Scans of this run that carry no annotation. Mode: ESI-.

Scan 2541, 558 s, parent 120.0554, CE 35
strong (>30%): 120.056
medium (5-30%): 80.916 61.987
weak (<5%): 79.029 65.013

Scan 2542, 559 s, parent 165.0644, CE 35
strong (>30%): 79.956 121.028 80.916
medium (5-30%): 82.040 61.987 149.009 80.964 90.970
weak (<5%): 78.918 80.974 123.066

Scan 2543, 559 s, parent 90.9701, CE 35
strong (>30%): 90.970
medium (5-30%): 74.990 50.002
weak (<5%): 64.018 75.961 59.966 59.013 65.013 59.957 79.932 85.884

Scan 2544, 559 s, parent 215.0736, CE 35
strong (>30%): 215.074
medium (5-30%): 66.965 149.115 65.957 147.100 144.008
weak (<5%): 144.000 80.916 93.053 78.918 142.996 148.961 92.049 138.039 159.011 139.042 134.864 171.019 158.007 132.983 174.940 64.969 171.101 94.036 74.993 192.950 81.952 193.917 202.977

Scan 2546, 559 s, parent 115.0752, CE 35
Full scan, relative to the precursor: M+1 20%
strong (>30%): 115.075
medium (5-30%): 74.993 73.039 71.049 59.013 71.013 69.943 89.013

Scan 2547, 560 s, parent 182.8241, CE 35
strong (>30%): 182.824 80.916 78.918

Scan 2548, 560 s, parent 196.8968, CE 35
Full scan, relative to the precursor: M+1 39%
strong (>30%): 80.916 78.918
medium (5-30%): 196.897 162.838 160.841
weak (<5%): 74.993 92.959 156.908

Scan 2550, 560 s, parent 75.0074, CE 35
strong (>30%): 59.966

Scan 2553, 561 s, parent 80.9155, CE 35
strong (>30%): 80.916

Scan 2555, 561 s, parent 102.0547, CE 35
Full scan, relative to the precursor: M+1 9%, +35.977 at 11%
strong (>30%): 102.055 73.028
weak (<5%): 61.018 63.915 79.886

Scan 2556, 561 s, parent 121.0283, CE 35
strong (>30%): 80.916 121.028 93.033 65.997
medium (5-30%): 94.992 94.029 65.013 55.049

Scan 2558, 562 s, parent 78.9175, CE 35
strong (>30%): 78.918

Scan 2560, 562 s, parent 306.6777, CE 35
strong (>30%): 306.678 80.916 78.918

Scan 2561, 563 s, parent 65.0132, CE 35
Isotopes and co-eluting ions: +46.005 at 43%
strong (>30%): 65.013
weak (<5%): 64.005 64.969

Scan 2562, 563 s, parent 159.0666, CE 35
strong (>30%): 78.918
medium (5-30%): 159.066 80.916 115.075 74.993 106.040 132.056 65.013 118.040
weak (<5%): 97.065 76.990 93.053 117.066 119.048 61.987 84.044 91.029 90.008 132.983

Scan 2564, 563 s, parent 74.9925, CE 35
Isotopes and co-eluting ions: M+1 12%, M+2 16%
strong (>30%): 74.993

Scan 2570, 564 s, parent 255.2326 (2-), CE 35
strong (>30%): 255.233
medium (5-30%): 176.817 80.916
weak (<5%): 219.845 78.918 150.949 138.874 221.309 152.946

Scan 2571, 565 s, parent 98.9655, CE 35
strong (>30%): 82.953 60.992 95.884

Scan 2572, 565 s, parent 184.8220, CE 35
strong (>30%): 80.916 184.822
medium (5-30%): 61.987

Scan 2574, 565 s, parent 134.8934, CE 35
strong (>30%): 134.894
weak (<5%): 99.925

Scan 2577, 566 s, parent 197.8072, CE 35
strong (>30%): 162.838 197.807 160.841
weak (<5%): 78.918 80.916

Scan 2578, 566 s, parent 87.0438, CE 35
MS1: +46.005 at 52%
strong (>30%): 87.044
weak (<5%): 74.934 59.008 79.088

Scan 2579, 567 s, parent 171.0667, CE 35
strong (>30%): 171.067 134.864 136.862 144.056 78.918 112.922
medium (5-30%): 65.013 89.013 105.045 127.076 130.040 96.959 129.044 110.925 81.045 127.112

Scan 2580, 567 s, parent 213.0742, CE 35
strong (>30%): 213.078
medium (5-30%): 64.969 149.115 63.961 147.100
weak (<5%): 142.004 141.001 93.053 136.043 92.049 157.015 156.012 137.046 65.968 134.864 148.112 132.867 66.965 78.918 146.097 94.037

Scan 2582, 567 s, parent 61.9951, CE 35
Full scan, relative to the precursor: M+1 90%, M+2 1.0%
strong (>30%): 61.987
medium (5-30%): 61.995

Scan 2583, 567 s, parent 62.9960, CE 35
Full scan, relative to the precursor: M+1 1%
strong (>30%): 62.996

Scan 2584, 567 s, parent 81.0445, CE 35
strong (>30%): 80.916

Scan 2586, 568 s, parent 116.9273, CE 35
strong (>30%): 116.927
medium (5-30%): 99.925 90.008 73.028
weak (<5%): 80.916 63.958 104.008 87.046

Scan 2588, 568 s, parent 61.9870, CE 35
strong (>30%): 61.987
medium (5-30%): 61.995

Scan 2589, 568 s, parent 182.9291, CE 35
strong (>30%): 61.987 80.916 78.918 182.929

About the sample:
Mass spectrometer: Q Exactive
Preparation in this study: Particulate cells on PVDF filters extracted by mechanical and chemical disruption; ZIC-pHILIC column, polarity switching, Q Exactive HF-X Orbitrap, DDA, 60,000 resolution, m/z 60-900.
Time: 0 hours
Latitude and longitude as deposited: 48.15 N, 123.01 W
Material: marine particulate matter on filter
Setting: Puget Sound seawater, 8 m depth, summer
Method: HILIC negative mode DDA
Dose: 90 nM
Treatment: 13C7,15N-labelled homarine
Project: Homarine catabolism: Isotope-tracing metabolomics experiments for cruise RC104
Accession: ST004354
